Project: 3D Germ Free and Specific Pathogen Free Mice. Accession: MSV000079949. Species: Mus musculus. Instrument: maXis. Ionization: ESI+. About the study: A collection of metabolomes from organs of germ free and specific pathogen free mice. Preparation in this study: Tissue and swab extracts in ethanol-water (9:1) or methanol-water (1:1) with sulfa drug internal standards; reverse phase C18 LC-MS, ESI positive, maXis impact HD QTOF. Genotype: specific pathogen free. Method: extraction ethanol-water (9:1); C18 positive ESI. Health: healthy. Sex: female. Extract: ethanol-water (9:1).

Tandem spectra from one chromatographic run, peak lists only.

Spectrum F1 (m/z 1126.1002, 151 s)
m/z,relative abundance
81.9937,9
104.9797,9
115.0625,15
144.0747,7
146.0625,12
152.0586,15
158.0810,16
163.0557,9
188.0233,13
188.0698,89
189.0764,11
205.0959,100
205.1290,8
206.0990,29
259.1186,11
337.0936,12
411.1759,8
431.0692,12
471.4278,11
501.7769,8
528.2552,10
562.2328,10
617.2992,11
618.1045,9
684.0419,9
715.5756,10
733.3655,8
770.3397,11
774.6270,14
894.8223,8
901.2498,15
916.8806,10
922.0120,20
924.0272,8
950.1010,8
967.4521,9

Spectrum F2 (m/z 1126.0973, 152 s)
m/z,relative abundance
81.0210,5
102.8944,7
115.9556,7
126.1474,5
142.0799,5
144.0796,6
146.0595,11
159.1075,5
160.0769,4
170.0617,7
188.0700,66
189.0825,5
203.0447,5
204.8104,6
205.0964,100
206.0993,22
208.1323,5
289.0217,5
365.1400,4
389.1447,5
439.1509,6
475.0996,4
484.2509,4
524.2292,5
558.3326,6
574.1263,5
582.2184,7
607.1823,6
628.1782,5
715.3583,7
802.3066,6
921.3108,5
922.0115,16
922.1588,6
923.0856,5
924.0076,6

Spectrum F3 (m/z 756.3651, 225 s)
m/z,relative abundance
86.0937,29
112.0461,24
130.0620,28
130.1005,24
132.1308,23
152.0880,23
169.0959,24
187.8596,26
203.0954,24
205.0804,25
205.1060,27
229.1147,33
230.1507,27
266.1443,25
301.1544,30
344.1767,29
396.2029,28
416.2174,24
435.2199,29
453.3008,27
501.2735,26
508.4869,34
515.2374,26
521.2424,28
542.4297,30
565.5651,30
579.2653,24
591.3085,24
621.3107,26
622.3120,69
628.2751,34
638.3519,23
702.3537,24
742.3175,37
752.3788,40
756.3638,100

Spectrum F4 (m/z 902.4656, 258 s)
m/z,relative abundance
108.0095,8
111.0405,10
127.0352,8
127.1338,9
132.0990,10
133.9768,9
157.1701,10
238.0188,12
327.2001,11
357.1666,9
357.2126,100
358.2159,44
359.2214,9
365.1207,10
381.3219,10
463.2929,9
470.2980,14
480.2786,15
482.3015,11
498.2815,12
540.7786,15
553.7620,10
569.2542,8
615.3875,9
625.2963,8
641.8427,9
642.3458,10
643.3241,12
645.8778,9
646.2972,15
649.2468,10
678.9668,10
726.0145,11
854.8674,8
899.5116,9
902.4691,25

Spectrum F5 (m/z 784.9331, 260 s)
m/z,relative abundance
78.9481,4
126.0230,8
175.1567,4
187.0840,4
199.1095,4
265.1562,4
271.0613,5
272.0530,3
337.2523,3
384.8896,4
450.2600,5
462.2645,33
463.2701,6
464.2667,4
473.2724,4
478.2623,6
480.2781,100
481.2790,43
481.3539,4
482.2789,12
484.2443,7
498.2883,25
499.2936,7
502.2600,6
516.2945,42
517.3030,15
518.2982,10
519.2878,6
520.2689,15
521.2793,6
533.3257,4
538.2814,86
539.2815,44
540.2888,12
541.2781,5
586.0853,4

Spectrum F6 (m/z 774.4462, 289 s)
m/z,relative abundance
107.9929,6
111.1326,6
120.0778,8
141.0249,8
159.8503,6
166.0876,8
175.0751,7
199.1476,6
229.1629,6
233.1887,6
302.1475,7
324.2437,6
328.2074,7
337.2543,7
339.1769,7
352.1695,8
381.2013,7
403.8523,9
449.1037,6
462.2664,100
463.2729,15
465.2967,9
480.2767,36
481.2799,14
484.2852,11
498.2883,58
498.3759,7
499.2884,6
508.0926,6
513.2630,7
516.2965,30
517.2993,18
518.3100,6
538.2789,6
559.3563,6
620.1964,6

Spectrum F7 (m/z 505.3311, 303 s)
m/z,relative abundance
121.1019,9
123.0809,9
123.1162,9
146.1054,9
159.1141,10
171.1134,9
185.1237,9
188.9570,9
191.1092,8
193.0862,8
206.0471,8
212.0568,9
212.1870,11
215.0867,10
242.0939,8
252.1304,9
254.1925,9
258.1121,9
274.9564,9
278.9825,8
282.1590,9
285.0916,8
291.1787,10
294.1372,8
297.1107,11
315.0929,11
338.1827,8
341.2163,9
345.0901,10
368.2655,8
368.9830,8
374.0598,9
387.0970,9
389.0941,9
399.1294,11
505.3350,100

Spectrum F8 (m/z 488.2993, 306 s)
m/z,relative abundance
86.0993,11
120.0801,12
121.0982,12
131.0456,11
143.1149,16
155.0888,11
160.0945,11
161.1283,20
163.1472,12
169.0884,11
174.1297,10
177.0906,13
179.0482,11
185.1352,13
185.1615,10
199.1490,10
200.0561,10
217.1116,13
224.1237,12
226.1818,13
229.1211,14
237.1090,10
240.0597,10
241.9236,14
276.9639,10
286.1462,13
325.0859,11
327.9991,12
355.2370,12
424.2211,11
431.2782,23
451.2849,12
470.2835,10
471.2873,11
484.2640,10
488.2945,100

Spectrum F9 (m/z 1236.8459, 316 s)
m/z,relative abundance
140.0704,5
190.9235,6
253.1693,5
255.2420,5
295.2934,6
335.2221,5
353.2493,14
354.2496,11
371.2531,7
375.4288,5
389.2695,17
390.2673,13
391.2756,5
407.2765,22
408.2805,9
424.3040,100
424.3745,5
425.3082,22
426.3167,6
427.3254,5
429.2574,26
430.2672,6
431.2711,6
618.2623,5
795.5363,7
813.5472,52
814.5493,15
815.5585,13
830.5726,40
831.5796,17
832.5942,10
835.5282,18
836.5442,12
837.5493,6
929.6244,5
1224.6821,5

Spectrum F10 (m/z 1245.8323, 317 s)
m/z,relative abundance
66.0999,6
217.1318,7
297.7135,6
329.2238,6
391.2795,11
392.2916,8
394.0890,6
417.0168,6
429.2604,53
430.2626,22
431.2755,100
432.2773,29
433.2873,20
447.2644,12
464.2848,12
470.2888,6
608.8088,6
623.9398,7
631.3962,6
631.8921,12
632.4094,18
632.9178,11
633.4080,11
634.4201,8
635.7086,7
835.5362,16
836.5344,29
837.0492,9
837.4814,7
837.5436,53
838.5496,29
839.5567,27
840.5554,6
969.4870,6
1158.0933,6
1208.0299,6

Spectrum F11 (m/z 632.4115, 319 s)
m/z,relative abundance
89.0570,8
112.0525,8
135.1158,9
149.1290,9
151.9116,12
163.8741,10
165.1336,8
218.9400,9
226.0711,9
228.1951,8
294.2493,8
307.2728,10
353.2502,9
355.2655,13
356.6507,10
373.2715,22
391.2870,8
391.3514,11
392.2870,15
410.7569,19
417.3297,10
428.2838,10
430.7515,8
430.8299,12
431.2766,36
432.2833,25
432.3827,11
447.2387,13
450.5417,9
458.3048,10
615.4043,12
616.3120,9
622.3820,9
624.9138,8
629.3137,9
632.4144,100

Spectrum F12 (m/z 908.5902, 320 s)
m/z,relative abundance
136.0695,4
187.1466,3
227.1393,3
229.1570,4
328.1824,4
339.2028,3
339.2669,5
340.2653,4
364.1565,3
377.2183,3
383.0589,4
391.2820,4
392.2051,3
464.2820,100
465.2850,30
465.3419,3
466.2825,13
467.2833,5
470.7806,3
480.2705,4
482.2921,45
482.3687,3
483.2953,13
500.3038,54
500.3601,4
501.3053,17
502.3055,5
503.2919,3
520.2720,4
540.2239,4

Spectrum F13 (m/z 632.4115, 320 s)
m/z,relative abundance
130.0824,8
133.1038,8
151.1506,8
159.1166,9
203.0870,7
203.1777,7
207.1067,7
223.1293,12
225.1095,8
271.1129,9
292.0811,8
303.1644,8
337.2553,9
355.2588,13
356.2698,8
356.3241,7
373.2715,9
374.2716,8
391.2792,10
391.3513,7
410.7614,7
411.2565,9
419.3340,9
420.2626,9
428.2590,7
429.7495,8
431.2691,12
432.2815,16
436.2601,11
465.2589,7
499.3174,8
547.8184,9
589.2708,8
614.8929,13
622.9125,7
632.4078,100

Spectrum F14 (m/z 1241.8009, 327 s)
m/z,relative abundance
86.0957,5
168.0664,6
178.1849,5
259.1030,5
358.7979,4
384.1691,5
386.7253,4
417.8014,5
426.9114,4
428.7040,7
429.1363,4
429.2612,100
429.3335,5
430.2608,28
430.3127,6
431.2702,12
432.2757,4
449.7620,5
490.2582,7
593.3319,6
607.3002,5
718.4776,4
723.1528,4
831.3256,6
834.3718,4
835.5251,49
835.6397,6
836.5336,34
837.5385,12
838.5449,5
966.3718,4
1077.8383,5
1144.7936,5
1176.8345,5
1239.1339,6
1241.8085,5

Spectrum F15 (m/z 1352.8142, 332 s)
m/z,relative abundance
109.1030,15
273.1032,17
309.1204,36
315.2615,11
321.0781,11
324.1048,12
339.0900,14
423.3604,59
424.3593,27
441.3695,100
442.3780,27
459.3800,15
485.1509,16
581.3807,14
599.3956,33
599.4893,10
600.3940,13
605.4369,39
605.5319,11
606.4424,15
617.4009,91
618.4048,22
619.4072,20
635.4143,77
636.4147,31
637.4221,11
763.4637,14
781.4667,43
782.4658,29
797.4656,65
798.4736,25
799.4732,11
943.5249,78
944.5246,40
945.5296,22
946.5185,17

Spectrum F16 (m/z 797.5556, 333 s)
m/z,relative abundance
337.2511,4
353.2462,4
355.2627,100
356.2666,25
357.2662,4
371.2573,5
373.2726,57
374.2762,18
375.2829,5
389.2691,10
390.2695,3
391.2827,4

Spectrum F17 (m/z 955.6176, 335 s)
m/z,relative abundance
134.1103,7
140.0676,25
141.1243,8
237.0814,7
253.2037,11
309.2448,6
337.2478,7
355.2621,30
356.2619,9
373.2711,53
374.2753,14
378.3170,7
395.3294,46
396.3300,9
413.3412,92
413.3876,9
414.3437,31
431.3492,35
432.3547,11
449.3520,12
475.2871,17
476.2861,7
493.2977,77
494.3023,47
495.3062,14
511.3104,100
512.3135,32
513.3093,19
529.3197,27
547.3280,19
548.3605,16
549.3632,12
839.6330,14
857.6472,13
875.6592,16
876.6756,19

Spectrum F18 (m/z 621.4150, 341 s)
m/z,relative abundance
95.0081,11
118.9913,11
136.0592,14
139.1406,14
140.0683,11
169.0961,11
173.1281,10
185.1614,10
187.1522,10
191.1711,11
209.1085,9
215.1798,14
253.0937,9
265.1791,10
272.2009,9
282.1086,10
286.0487,12
291.1988,12
296.0424,9
297.2441,11
310.2489,10
335.0350,18
335.1302,11
353.9493,14
356.2718,15
376.6821,10
379.9221,11
381.1591,11
406.3735,10
409.1834,11
442.2974,10
451.1751,14
477.1643,10
508.2036,10
510.9830,9
621.4164,100

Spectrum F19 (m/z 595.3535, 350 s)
m/z,relative abundance
113.0626,13
124.0794,12
152.0733,15
159.0936,14
166.0851,14
168.0996,16
180.1012,100
183.7843,15
188.0727,41
189.0686,13
205.0977,39
227.1449,13
229.1633,14
231.1719,12
303.1684,30
304.1706,12
305.2202,19
319.2342,19
337.2551,31
338.2570,18
338.2880,14
343.0687,12
380.1581,13
399.2596,12
455.0505,14
457.2515,12
457.3177,14
466.7863,16
469.2376,12
495.2921,12
495.3231,13
510.2592,12
541.3398,29
555.2549,12
573.1638,14
573.2756,15

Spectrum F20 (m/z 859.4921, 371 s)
m/z,relative abundance
171.1417,7
184.0786,6
186.0903,9
192.0322,5
201.1231,8
205.1062,6
216.0145,7
231.0145,6
260.1116,7
272.1680,8
283.2448,7
290.1751,8
319.1669,7
329.1952,7
375.2482,5
393.1428,6
416.2625,7
435.3515,7
437.1906,100
437.2906,8
438.1941,22
439.2008,12
441.2193,8
446.3197,6
448.2368,6
456.1328,6
468.3040,6
496.1822,6
502.2625,6
555.7989,7
591.7249,8
649.0494,7
681.2220,7
740.9919,6
770.0641,7
805.3495,7

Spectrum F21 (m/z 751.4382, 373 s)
m/z,relative abundance
129.1004,8
135.0766,6
173.1186,6
201.0921,7
258.1374,5
290.0939,6
321.0235,6
322.1142,5
336.1859,5
337.2420,8
338.2320,9
344.2003,5
359.2232,6
362.1831,5
366.9921,6
397.1933,5
405.7205,7
418.0734,6
437.1918,100
437.2866,5
438.1937,36
438.2405,11
439.1951,10
453.1767,7
455.1697,5
471.1606,5
471.3806,7
505.1134,6
505.2743,8
522.8282,5
559.7802,5
605.3223,6
612.1739,6
704.3949,5
712.9729,5
747.3693,5

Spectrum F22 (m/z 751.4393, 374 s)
m/z,relative abundance
104.0571,8
104.1098,10
115.9642,7
131.1230,7
187.1359,7
191.1146,7
245.1716,7
258.9077,9
260.1118,7
282.1655,9
287.1669,7
311.0602,8
319.0961,8
336.1275,7
357.1467,8
371.2141,9
379.1941,12
383.2305,10
403.0783,9
412.8710,7
432.9454,7
437.1911,100
438.1960,46
439.2000,10
441.7668,8
473.2038,7
474.1816,7
520.3405,7
575.8996,8
579.1767,7
593.2687,7
596.1288,7
597.3817,9
628.3029,7
662.1866,7
738.0247,7

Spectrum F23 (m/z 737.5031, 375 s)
m/z,relative abundance
59.0471,16
104.1078,13
135.0004,21
182.1712,13
230.0820,13
243.1340,12
247.1052,14
300.9225,14
301.1674,12
318.3029,12
319.3080,23
341.1389,14
342.1861,20
383.0904,13
420.1693,13
437.1947,18
446.0302,13
473.2816,12
478.5244,12
497.7334,14
502.7262,16
505.3235,17
513.0657,13
549.2250,13
564.3016,13
572.1846,11
602.9869,13
608.1525,12
611.0925,13
624.0448,17
673.0289,15
703.5354,14
724.7142,12
732.1608,12
735.4725,16
737.4990,100

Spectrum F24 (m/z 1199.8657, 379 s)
m/z,relative abundance
229.1267,3
415.2802,100
416.2839,36
417.2894,8
433.2948,19
434.2999,7
807.5687,23
808.5716,14
981.0330,3

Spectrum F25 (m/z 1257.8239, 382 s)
m/z,relative abundance
473.2412,100
474.2457,36
475.2386,35
476.2423,7
807.5720,4
829.5544,4
830.5530,4
865.5359,47
866.5361,27
867.5331,17
868.5408,10

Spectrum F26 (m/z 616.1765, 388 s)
m/z,relative abundance
111.1181,10
116.0606,7
133.1029,9
139.9601,7
142.9461,7
158.9095,10
177.0933,8
180.0898,9
184.0703,10
199.1799,9
208.1180,10
227.1216,8
233.1557,10
252.9420,8
325.1397,8
336.1275,8
337.2719,7
346.1690,10
399.3118,10
413.7965,9
435.1611,11
440.8857,9
442.1805,8
457.2504,7
511.1719,7
554.1837,7
555.1633,9
556.2446,9
557.1691,33
557.2530,8
558.1660,14
566.2612,8
573.2456,10
601.1433,8
614.1744,11
616.1748,100

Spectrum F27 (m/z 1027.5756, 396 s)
m/z,relative abundance
104.1083,13
157.1027,9
294.2253,10
330.2959,8
335.9922,8
361.2704,29
386.2752,11
427.7242,9
444.5322,8
484.2799,19
500.2692,13
502.2907,80
503.2953,16
508.2843,20
508.3493,8
509.2843,10
520.3382,32
520.4062,10
521.3436,19
522.3500,16
524.2709,21
525.2906,10
526.2919,100
527.2914,38
528.2899,25
542.3217,19
542.3877,8
543.3203,10
544.3344,15
544.3738,12
548.2736,13
556.2672,9
566.3211,15
567.3347,8
590.3176,11
1009.4409,10

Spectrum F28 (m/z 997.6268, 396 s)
m/z,relative abundance
104.1109,9
171.1182,7
184.0808,7
336.9439,6
341.3074,6
393.2726,7
400.0345,7
456.5104,6
495.3409,8
501.2870,7
502.2968,8
504.3314,6
507.2348,7
520.3398,100
521.3400,43
521.7328,6
522.3446,22
522.4095,8
524.3150,6
526.2892,12
532.2649,8
544.3344,8
548.2371,7
559.2765,8
566.3171,9
567.3204,14
582.2965,8
590.3177,12
591.3326,10
592.3290,10
594.3384,8
624.4265,7
662.2982,9
891.0619,6
917.5485,7
952.5408,6

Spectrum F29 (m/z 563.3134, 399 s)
m/z,relative abundance
86.0938,13
104.1061,100
146.9789,15
147.9856,15
151.0726,17
172.8286,13
184.0724,32
243.1807,13
266.1676,14
269.0291,19
292.1631,12
364.2975,13
367.1790,14
371.2929,14
383.2335,19
407.4083,15
463.3578,18
479.1555,13
494.2320,13
495.4037,14
503.1826,27
505.1943,17
507.2459,96
507.4710,14
508.2541,31
509.2504,13
518.1801,15
526.3161,16
528.3429,13
534.2673,15
550.3439,13
559.6866,14
561.2679,20
561.3263,14
561.3718,17
563.3162,23

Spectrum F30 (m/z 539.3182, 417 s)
m/z,relative abundance
49.0610,9
104.1058,11
159.0073,11
160.1020,11
173.1161,12
184.0710,18
197.0088,10
203.0476,9
211.1400,10
215.1711,13
217.0970,9
240.0967,9
249.1405,13
249.1750,12
253.9199,9
265.1663,11
266.2819,21
306.0999,12
322.1964,15
338.2008,12
340.2217,9
363.2925,9
373.0260,10
404.4724,11
405.2324,13
416.1938,10
419.3345,13
421.2000,10
471.2729,12
480.3003,9
482.2514,13
498.5010,12
501.2343,11
504.2785,9
537.3830,14
539.3168,100

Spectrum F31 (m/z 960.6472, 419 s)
m/z,relative abundance
104.1067,9
184.0738,6
415.8531,3
421.3599,3
462.3054,3
480.3416,4
504.3507,7
522.3544,100
522.4453,4
523.3554,32
524.3627,11
544.3386,7

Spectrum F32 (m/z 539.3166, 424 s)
m/z,relative abundance
104.1116,16
105.1059,15
107.0838,19
129.1048,12
137.1009,10
146.9858,12
161.1322,15
168.9796,14
174.1321,13
175.1145,20
183.1138,12
184.0732,38
188.9729,11
222.0540,13
235.1659,10
239.0840,11
263.1950,13
289.9920,11
309.1221,11
319.1133,10
345.0266,15
345.2038,12
372.0279,11
375.1323,11
389.1834,10
406.3770,14
459.1176,14
462.2193,11
474.4319,13
481.0273,10
481.4460,12
502.2977,11
504.1572,14
537.3475,11
537.3945,27
539.3192,100

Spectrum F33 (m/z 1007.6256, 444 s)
m/z,relative abundance
104.1058,5
106.0559,6
184.0676,8
186.0281,5
216.0672,5
222.1876,5
267.2582,4
271.0445,5
334.1551,5
341.3044,18
375.2099,4
421.2838,10
464.3161,12
482.3224,100
482.4330,6
483.3223,27
483.3925,4
484.3259,5
504.3031,6
506.3027,4
522.3467,7
523.6514,5
524.3752,12
525.3824,5
526.2932,18
527.2829,8
528.0594,4
542.2548,5
553.2200,4
560.2367,5
570.2722,4
611.2596,5
624.2535,6
774.4563,4
927.0822,5
940.5431,4

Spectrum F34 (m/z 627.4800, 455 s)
m/z,relative abundance
99.0791,6
112.0273,9
162.9949,7
186.1907,7
190.0705,7
192.1150,7
223.1308,6
258.1789,8
269.2703,8
286.1765,7
297.3195,6
299.2523,5
311.1635,7
319.0108,6
319.0889,6
319.6750,6
322.2249,6
323.2141,8
323.2552,8
323.2855,8
324.2570,11
325.2349,100
326.2375,31
327.2377,11
329.1881,6
330.1012,5
339.2726,5
343.1428,6
375.2521,6
419.1756,6
441.7792,5
450.8163,6
511.0638,6
513.3042,6
528.2693,5
572.3621,6

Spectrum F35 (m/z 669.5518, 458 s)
m/z,relative abundance
104.1017,6
133.0787,7
146.9860,7
183.9543,7
191.0611,6
198.8629,6
215.0252,9
255.1122,7
256.1228,8
257.1164,7
288.9710,8
309.0142,6
316.3712,6
319.2191,14
336.1930,8
341.3053,13
342.3147,7
345.1783,6
346.2704,100
346.3427,6
347.2723,32
347.3342,6
348.2736,18
349.2751,6
350.2752,6
371.1661,6
455.2842,6
487.2036,9
527.2920,7
546.3635,6
548.3075,6
549.3226,6
567.1317,6
569.4157,7
572.3714,7
667.2961,6

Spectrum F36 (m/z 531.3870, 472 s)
m/z,relative abundance
87.9574,11
88.0096,11
143.0126,8
143.0293,15
159.9410,10
164.9294,6
170.9728,7
195.0022,16
200.0364,7
203.0504,6
203.1013,9
229.1271,10
231.9703,8
232.0884,6
233.0433,10
234.9956,9
237.1029,8
243.2890,6
282.1687,7
285.1618,10
319.1457,4
329.2025,9
352.2460,7
382.0172,9
390.6834,6
405.2802,9
460.1836,11
484.2814,13
496.0628,7
503.6937,7
510.2462,8
510.2912,5
511.0099,9
525.2946,13
531.3831,100

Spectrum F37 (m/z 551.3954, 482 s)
m/z,relative abundance
123.8450,12
127.1429,9
131.0032,11
137.1313,9
141.0959,10
161.1324,7
164.9268,17
166.1750,9
181.1022,10
197.0757,8
197.1204,11
199.1069,10
206.1220,9
215.1276,11
230.1332,8
243.1462,10
245.2269,11
261.0840,10
264.2542,9
267.0697,7
295.2255,8
311.2511,9
320.2013,7
337.2028,10
337.2382,9
338.2007,8
342.3111,10
374.2578,100
374.7606,33
375.2600,18
393.2573,7
445.2245,9
479.3335,8
523.2965,8
549.3389,9
551.3886,7

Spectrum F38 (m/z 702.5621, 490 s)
m/z,relative abundance
63.0302,8
65.0777,8
119.9669,7
184.0742,23
185.9576,7
189.1153,7
228.2764,8
245.2308,10
247.0084,8
249.1813,7
257.0400,7
265.7849,8
281.1313,8
335.6576,8
347.1951,67
347.2556,10
348.2865,100
349.2270,8
349.2875,56
349.3644,7
350.2666,12
350.2929,13
351.2416,8
357.2481,7
377.2660,58
377.8753,7
378.2680,37
380.1276,7
399.1555,7
400.1345,8
413.1377,7
421.2295,7
424.3399,9
552.4676,7
605.3519,7
642.3268,7

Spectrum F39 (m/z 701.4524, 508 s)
m/z,relative abundance
184.0743,12
184.1084,3
353.2810,6
367.1871,4
371.1665,5
371.2597,4
373.2124,100
373.2686,6
374.2149,25
375.2212,5
377.3091,3
539.3019,3

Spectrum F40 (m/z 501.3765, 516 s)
m/z,relative abundance
91.0530,7
102.1076,12
105.0654,10
133.0972,9
140.0473,9
142.9344,11
143.9534,12
144.0941,8
157.9689,10
159.9589,11
161.1906,8
166.0830,8
175.1439,9
184.0678,12
194.9803,6
199.0202,10
223.0925,9
245.1315,12
282.3094,8
298.2564,8
310.2389,13
342.1645,7
343.1837,6
361.2007,9
362.3236,11
372.2896,7
375.0332,6
379.2797,8
385.2611,8
386.2762,9
393.2775,8
462.2633,7
482.4422,5
485.3063,5
499.3763,11
501.3743,100
